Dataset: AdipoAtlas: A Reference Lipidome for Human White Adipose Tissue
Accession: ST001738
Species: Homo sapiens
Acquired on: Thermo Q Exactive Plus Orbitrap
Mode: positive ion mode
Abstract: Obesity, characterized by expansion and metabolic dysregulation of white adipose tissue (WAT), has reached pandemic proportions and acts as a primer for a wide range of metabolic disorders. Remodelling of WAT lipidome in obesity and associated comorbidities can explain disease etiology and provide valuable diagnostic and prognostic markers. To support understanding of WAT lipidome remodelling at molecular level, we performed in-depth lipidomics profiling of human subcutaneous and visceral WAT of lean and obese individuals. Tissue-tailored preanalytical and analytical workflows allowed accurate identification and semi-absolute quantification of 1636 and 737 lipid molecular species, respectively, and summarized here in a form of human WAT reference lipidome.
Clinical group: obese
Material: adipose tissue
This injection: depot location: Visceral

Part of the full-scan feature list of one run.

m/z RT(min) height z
518.457 0.83 1.3e6 -
210.124 0.83 1.2e6 -
342.212 0.83 1.2e6 -
636.556 0.83 1.2e6 -
226.180 0.83 1.2e6 -
650.378 0.83 1.1e6 1
384.322 0.83 1.0e6 -
330.264 0.83 1.0e6 -
195.127 0.83 9.2e5 -
155.107 0.83 8.6e5 -
207.088 0.83 8.5e5 -
276.066 0.83 8.5e5 -
666.491 0.83 8.4e5 -
242.175 0.83 8.1e5 -
255.207 0.83 7.3e5 -
342.300 0.83 7.2e5 -
205.039 0.83 6.7e5 -
316.238 0.83 6.2e5 -
196.154 0.83 6.0e5 -
258.207 0.83 6.0e5 -
200.128 0.83 5.9e5 -
700.572 0.83 5.6e5 -
189.081 0.83 5.6e5 -
210.087 0.83 5.5e5 -
537.260 0.83 5.4e5 -
228.160 0.83 5.3e5 -
181.072 0.83 5.1e5 -
181.122 0.83 5.0e5 -
230.212 0.83 5.0e5 -
156.102 0.83 4.9e5 -
243.183 0.84 3.0e6 2
380.209 0.84 2.4e6 1
576.411 0.84 1.3e6 -
337.167 0.84 1.3e6 -
172.133 0.84 9.7e5 -
223.154 0.84 7.5e5 -
203.139 0.84 6.2e5 -
612.505 0.84 6.1e5 -
598.489 0.84 6.1e5 -
228.069 0.84 5.8e5 -
273.254 0.84 5.2e5 -
182.118 0.84 5.1e5 -
268.227 0.84 5.1e5 -
340.285 0.85 7.5e5 -
296.259 0.85 6.6e5 -
186.113 0.85 5.2e5 -
165.091 0.86 3.4e6 -
528.411 0.86 3.1e6 1
270.191 0.86 2.7e6 -
642.479 0.86 2.0e6 1
742.495 0.86 1.9e6 1
177.112 0.86 1.9e6 -
698.468 0.86 1.8e6 1
253.165 0.86 1.8e6 -
584.473 0.86 1.8e6 1
299.258 0.86 1.7e6 1
233.079 0.86 1.7e6 -
297.243 0.86 1.7e6 -
295.227 0.86 1.5e6 -
349.214 0.86 1.4e6 -
796.548 0.86 1.4e6 1
339.289 0.86 1.3e6 -
218.129 0.86 1.3e6 -
556.304 0.86 1.3e6 -
331.259 0.86 1.1e6 -
255.134 0.86 1.1e6 -
824.580 0.86 1.0e6 -
313.274 0.86 9.6e5 -
532.304 0.86 8.8e5 -
316.285 0.86 8.7e5 -
770.526 0.86 8.1e5 -
670.510 0.86 8.1e5 -
189.123 0.86 7.9e5 -
772.549 0.86 7.7e5 -
281.248 0.86 7.7e5 -
277.216 0.86 7.5e5 -
504.441 0.86 7.2e5 -
337.274 0.86 7.2e5 -
800.580 0.86 7.0e5 -
603.535 0.86 6.8e5 -
171.113 0.86 6.0e5 -
534.319 0.86 5.3e5 -
184.133 0.86 5.3e5 -
257.222 0.86 5.2e5 -
284.237 0.86 5.1e5 -
634.453 0.87 1.9e6 -
303.232 0.87 1.3e6 -
279.144 0.87 1.1e6 -
400.254 0.87 1.0e6 -
628.499 0.87 9.8e5 -
270.218 0.87 9.8e5 -
395.220 0.87 8.4e5 -
398.342 0.87 7.9e5 -
342.254 0.87 6.1e5 -
694.404 0.87 5.8e5 -
165.077 0.88 1.1e6 -
169.145 0.89 6.9e5 -
714.536 0.89 5.8e5 -
235.012 0.89 5.1e5 -
614.484 0.89 3.8e6 1
586.453 0.89 2.1e6 1
279.232 0.89 1.8e6 -
786.521 0.89 1.7e6 1
352.118 0.89 1.7e6 -
386.238 0.89 1.6e6 -
293.091 0.89 1.5e6 -
249.065 0.89 1.4e6 -
323.170 0.89 1.4e6 -
620.437 0.89 9.3e5 -
195.128 0.89 9.1e5 -
295.191 0.89 8.9e5 -
635.456 0.89 7.5e5 -
814.552 0.89 7.5e5 1
389.276 0.89 6.5e5 -
196.108 0.89 5.1e5 -
235.169 0.89 5.0e5 -
686.505 0.90 1.5e6 -
314.217 0.90 1.5e6 -
177.981 0.90 1.2e6 -
233.150 0.90 9.3e5 -
388.242 0.90 6.4e5 -
316.321 0.90 5.6e5 -
167.129 0.91 1.9e6 -
192.124 0.91 1.8e6 -
155.129 0.91 1.1e6 -
179.129 0.91 1.1e6 -
204.125 0.91 9.6e5 -
208.156 0.91 5.9e5 -
181.145 0.91 5.2e5 -
153.066 0.93 1.5e6 -
678.479 0.93 1.3e6 -
298.246 0.93 4.9e5 -
644.495 0.94 2.3e6 1
658.510 0.94 2.2e6 1
175.098 0.94 1.1e6 -
271.227 0.94 8.4e5 -
230.186 0.94 6.6e5 -
239.143 0.94 6.0e5 -
268.176 0.95 2.2e6 -
572.437 0.95 1.9e6 -
730.531 0.95 1.2e6 1
195.138 0.95 1.2e6 -
444.280 0.95 1.1e6 -
664.463 0.95 6.0e5 -
631.482 0.95 5.1e5 -
424.291 0.95 1.3e6 -
165.102 0.95 1.1e6 -
337.117 0.95 7.4e5 -
159.008 0.95 6.1e5 -
218.007 0.96 6.5e5 -
158.027 0.98 3.5e6 -
161.082 0.98 1.5e6 -
165.077 0.98 1.1e6 -
179.093 0.98 1.0e6 -
424.792 1.00 5.8e5 -
438.306 1.00 4.9e5 -
617.467 1.00 4.9e5 -
225.133 1.01 5.1e5 -
205.118 1.01 3.1e6 1
630.479 1.01 1.5e6 -
389.178 1.01 1.2e6 -
267.124 1.01 1.2e6 -
273.131 1.01 1.1e6 -
233.140 1.01 9.8e5 -
430.265 1.01 9.6e5 -
270.124 1.01 8.3e5 -
433.302 1.01 6.2e5 -
297.111 1.01 6.0e5 -
404.162 1.02 2.1e6 1
177.102 1.02 2.0e6 -
367.196 1.02 1.3e6 -
180.124 1.02 1.0e6 -
219.136 1.02 6.2e5 -
197.038 1.02 6.2e5 -
191.129 1.02 5.3e5 -
329.255 1.02 5.2e5 -
688.521 1.03 3.3e6 1
702.536 1.03 2.7e6 1
830.547 1.03 2.7e6 1
616.463 1.03 2.1e6 -
774.557 1.03 1.9e6 1
874.574 1.03 1.7e6 1
674.505 1.03 1.6e6 1
421.205 1.03 1.5e6 -
340.197 1.03 1.5e6 -
321.131 1.03 1.2e6 -
742.561 1.03 1.2e6 1
722.505 1.03 1.2e6 1
660.490 1.03 1.1e6 1
358.244 1.03 1.0e6 -
345.152 1.03 9.9e5 -
433.205 1.03 9.6e5 -
488.307 1.03 9.3e5 -
764.543 1.03 9.3e5 1
858.579 1.03 9.1e5 1
550.308 1.03 8.5e5 -
716.552 1.03 7.8e5 -
708.489 1.03 7.2e5 -
462.343 1.03 7.1e5 -
474.291 1.03 5.9e5 -
802.589 1.03 5.6e5 -
445.392 1.03 5.6e5 -
902.605 1.03 5.6e5 1
369.352 1.06 1.8e6 -
165.077 1.07 1.1e6 -
177.114 1.07 1.1e6 -
150.103 1.07 7.0e5 -
732.547 1.08 1.1e6 -
446.304 1.09 2.8e6 2
223.097 1.09 2.4e6 1
178.109 1.09 1.5e6 -
972.735 1.09 1.1e6 -
460.319 1.09 1.0e6 1
167.092 1.09 9.1e5 -
288.253 1.09 6.1e5 -
192.125 1.10 1.5e6 -
733.550 1.11 5.0e5 -
862.625 1.12 3.0e6 -
384.223 1.12 2.9e6 1
460.275 1.12 2.4e6 1
328.233 1.12 2.3e6 1
790.552 1.12 2.0e6 1
468.819 1.12 1.8e6 -
184.108 1.12 1.7e6 -
482.333 1.12 1.4e6 2
429.253 1.12 8.8e5 -
185.117 1.12 8.2e5 -
746.562 1.12 7.5e5 1
818.584 1.12 7.3e5 1
411.223 1.12 6.0e5 -
388.234 1.12 5.6e5 -
718.531 1.12 5.5e5 -
973.738 1.12 5.4e5 1
460.821 1.12 5.2e5 2
878.600 1.12 5.1e5 -
216.069 1.13 6.8e5 -
321.131 1.14 3.4e6 1
215.089 1.14 5.8e5 -
863.629 1.15 1.6e6 -
402.270 1.15 5.0e5 -
152.082 1.16 9.6e5 -
404.311 1.17 5.4e5 -
468.317 1.21 3.6e6 1
540.426 1.21 2.4e6 1
426.306 1.21 2.1e6 2
158.154 1.21 1.5e6 -
504.302 1.21 1.3e6 1
397.304 1.21 1.2e6 2
283.283 1.21 1.1e6 -
568.458 1.21 1.0e6 1
191.093 1.21 9.0e5 -
440.322 1.21 8.5e5 2
297.243 1.21 6.2e5 -
328.212 1.21 6.2e5 -
155.107 1.21 6.0e5 -
227.128 1.21 6.0e5 -
295.191 1.21 6.0e5 -
269.211 1.21 5.8e5 -
169.122 1.21 5.3e5 -
177.055 1.21 5.2e5 -
422.313 1.21 5.2e5 -
254.212 1.21 9.3e5 -
167.093 1.23 8.4e5 -
272.222 1.24 1.7e6 -
185.117 1.24 1.4e6 -
374.151 1.25 1.9e6 -
182.093 1.25 1.7e6 -
433.205 1.25 1.5e6 1
436.328 1.25 1.4e6 -
321.131 1.25 1.3e6 -
372.259 1.25 1.2e6 -
261.131 1.25 1.1e6 -
229.142 1.25 9.8e5 -
389.178 1.25 9.0e5 -
776.573 1.25 7.3e5 1
175.002 1.25 7.3e5 -
239.994 1.25 7.0e5 -
291.070 1.25 6.8e5 -
835.582 1.26 8.2e5 -
542.239 1.26 5.1e5 -
365.157 1.27 3.2e6 -
278.190 1.27 1.9e6 -
217.105 1.27 1.4e6 -
369.352 1.27 1.3e6 -
348.211 1.29 2.5e6 1
419.317 1.29 2.0e6 -
473.279 1.29 1.4e6 -
255.159 1.29 1.4e6 -
272.186 1.29 1.2e6 -
504.346 1.29 1.2e6 -
499.391 1.29 1.0e6 1
208.170 1.29 5.1e5 -
942.695 1.30 2.4e6 1
970.726 1.30 2.3e6 1
477.231 1.30 2.2e6 -
834.579 1.30 2.0e6 -
968.710 1.30 1.7e6 1
918.600 1.30 1.3e6 1
301.266 1.30 1.3e6 -
820.599 1.30 1.1e6 1
986.721 1.30 1.1e6 -
962.626 1.30 1.1e6 1
790.589 1.30 7.5e5 -
289.249 1.30 6.1e5 -
834.614 1.30 5.5e5 -
906.636 1.30 5.0e5 -
165.077 1.32 1.3e6 -
175.098 1.32 1.1e6 -
416.228 1.33 1.2e6 1
462.335 1.33 1.1e6 2
426.324 1.33 8.3e5 2
256.215 1.33 6.4e5 -
267.176 1.33 6.4e5 -
504.848 1.33 6.4e5 2
158.978 1.33 6.3e5 -
490.330 1.34 3.0e6 2
251.201 1.34 1.9e6 1
246.170 1.34 1.9e6 1
238.165 1.34 1.3e6 1
190.098 1.34 1.1e6 -
185.129 1.34 1.1e6 -
268.104 1.34 8.6e5 -
419.818 1.34 6.7e5 2
548.328 1.34 6.1e5 -
944.710 1.34 5.9e5 -
947.730 1.34 5.1e5 -
192.125 1.35 1.7e6 -
190.109 1.35 1.6e6 -
448.821 1.35 1.0e6 -
231.135 1.35 6.3e5 -
233.151 1.35 6.2e5 -
229.120 1.35 5.0e5 -
213.112 1.36 8.2e5 -
212.165 1.39 9.5e5 -
230.175 1.39 7.0e5 -
987.725 1.39 5.1e5 -
158.027 1.40 3.6e6 1
179.093 1.40 1.2e6 -
369.352 1.40 1.2e6 -
200.093 1.40 5.3e5 -
161.082 1.41 1.5e6 -
177.077 1.41 5.3e5 -
178.109 1.42 1.7e6 -
217.120 1.42 7.2e5 -
227.128 1.43 8.8e5 -
526.359 1.43 8.5e5 2
161.968 1.43 6.6e5 -
208.100 1.43 6.4e5 -
794.570 1.43 6.2e5 -
920.711 1.43 5.8e5 1
247.154 1.43 5.5e5 -
246.207 1.44 3.6e6 1
175.985 1.44 3.0e6 -
448.319 1.44 2.6e6 -
274.274 1.44 2.0e6 1
199.149 1.44 1.9e6 1
156.113 1.44 1.9e6 1
158.973 1.44 1.8e6 -
441.330 1.44 1.6e6 2
512.845 1.44 9.5e5 -
918.695 1.44 9.0e5 1
222.127 1.44 8.9e5 -
946.726 1.44 8.7e5 -
526.293 1.44 6.9e5 1
323.181 1.44 6.4e5 -
483.377 1.44 5.6e5 -
176.983 1.44 5.5e5 -
302.297 1.44 5.0e5 -
176.093 1.46 1.0e6 -
155.129 1.46 8.8e5 -
152.118 1.46 8.6e5 -
169.145 1.46 5.7e5 -
153.114 1.47 3.7e6 -
165.114 1.47 2.9e6 1
371.228 1.47 1.4e6 -
477.231 1.47 1.2e6 -
194.140 1.47 1.1e6 -
169.109 1.47 9.4e5 -
204.125 1.47 9.3e5 -
206.140 1.47 9.0e5 -
158.093 1.47 8.0e5 -
878.605 1.47 5.6e5 -
409.184 1.48 2.5e6 1
512.343 1.49 2.0e6 -
766.538 1.49 7.1e5 -
183.138 1.50 7.1e5 -
484.348 1.50 6.4e5 2
521.257 1.51 1.8e6 1
208.108 1.51 9.6e5 -
416.286 1.51 7.5e5 -
198.149 1.52 6.5e5 -
448.337 1.52 6.1e5 -
216.086 1.54 2.4e6 -
165.077 1.54 1.7e6 -
212.074 1.55 2.6e6 -
393.210 1.56 3.4e6 1
409.184 1.56 1.2e6 -
358.201 1.57 2.5e6 1
470.333 1.57 1.6e6 2
627.535 1.57 7.0e5 1
